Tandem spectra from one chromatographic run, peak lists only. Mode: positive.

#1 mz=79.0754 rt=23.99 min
Peak m/z: 63.9979,62.9901,62.0187,61.0109
norm. int.: 100,4,8,34

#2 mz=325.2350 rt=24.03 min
Peak m/z: 325.2350,233.1651,167.1255,150.8764,142.9388,91.0546,86.0965,62.9819
norm. int.: 87,4,2,2,100,3,9,3

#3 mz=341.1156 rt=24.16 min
Peak m/z: 341.1162,323.2206,228.9924,159.1876,147.1559,146.9108,90.9769,71.0856,62.9819,53.9047
norm. int.: 100,1,1,1,1,1,4,1,1,1

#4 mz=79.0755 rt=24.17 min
Peak m/z: 63.9980,62.9902,62.0187,61.0109
norm. int.: 100,4,8,33

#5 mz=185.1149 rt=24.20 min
Peak m/z: 185.1153,87.9109,76.0372
norm. int.: 100,5,5

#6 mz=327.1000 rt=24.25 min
Peak m/z: 327.1005,255.1568,244.8650,232.7905,163.8743,144.9343,142.9386,133.0861,89.0599,57.0701
norm. int.: 100,3,1,1,1,2,3,1,2,1

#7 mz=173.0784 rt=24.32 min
Peak m/z: 173.0788,159.0134,156.9977,155.0705,144.9977,130.9821,116.9664
norm. int.: 48,100,6,2,12,9,4

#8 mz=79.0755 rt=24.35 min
Peak m/z: 63.9980,62.9902,62.0187,61.0109
norm. int.: 100,3,8,33

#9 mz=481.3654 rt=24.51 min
Peak m/z: 481.3653,413.1736,227.8162,163.8306,95.0857,90.9768,85.1014,71.0856,61.9864,57.0700
norm. int.: 100,3,3,3,5,5,4,6,3,5

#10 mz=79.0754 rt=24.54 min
Peak m/z: 63.9979,62.9901,62.0187,61.0109
norm. int.: 100,4,8,34

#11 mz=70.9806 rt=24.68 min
Peak m/z: 70.9806,63.3185,62.9071,56.9651,54.4528,50.9483
norm. int.: 58,5,5,100,4,5

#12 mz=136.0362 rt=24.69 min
Peak m/z: 91.0544,71.9520,59.9407,57.9618
norm. int.: 9,100,8,7

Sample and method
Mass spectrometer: Q Exactive HF
Preparation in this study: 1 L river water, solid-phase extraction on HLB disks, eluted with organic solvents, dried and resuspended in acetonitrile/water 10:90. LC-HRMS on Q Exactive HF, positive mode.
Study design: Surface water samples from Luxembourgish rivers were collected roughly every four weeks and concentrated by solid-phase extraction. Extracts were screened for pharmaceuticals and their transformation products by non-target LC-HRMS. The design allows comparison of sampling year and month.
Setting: river, Luxembourg monitoring
Method: LC-HRMS Q Exactive HF, positive mode
Material: river surface water
Extract: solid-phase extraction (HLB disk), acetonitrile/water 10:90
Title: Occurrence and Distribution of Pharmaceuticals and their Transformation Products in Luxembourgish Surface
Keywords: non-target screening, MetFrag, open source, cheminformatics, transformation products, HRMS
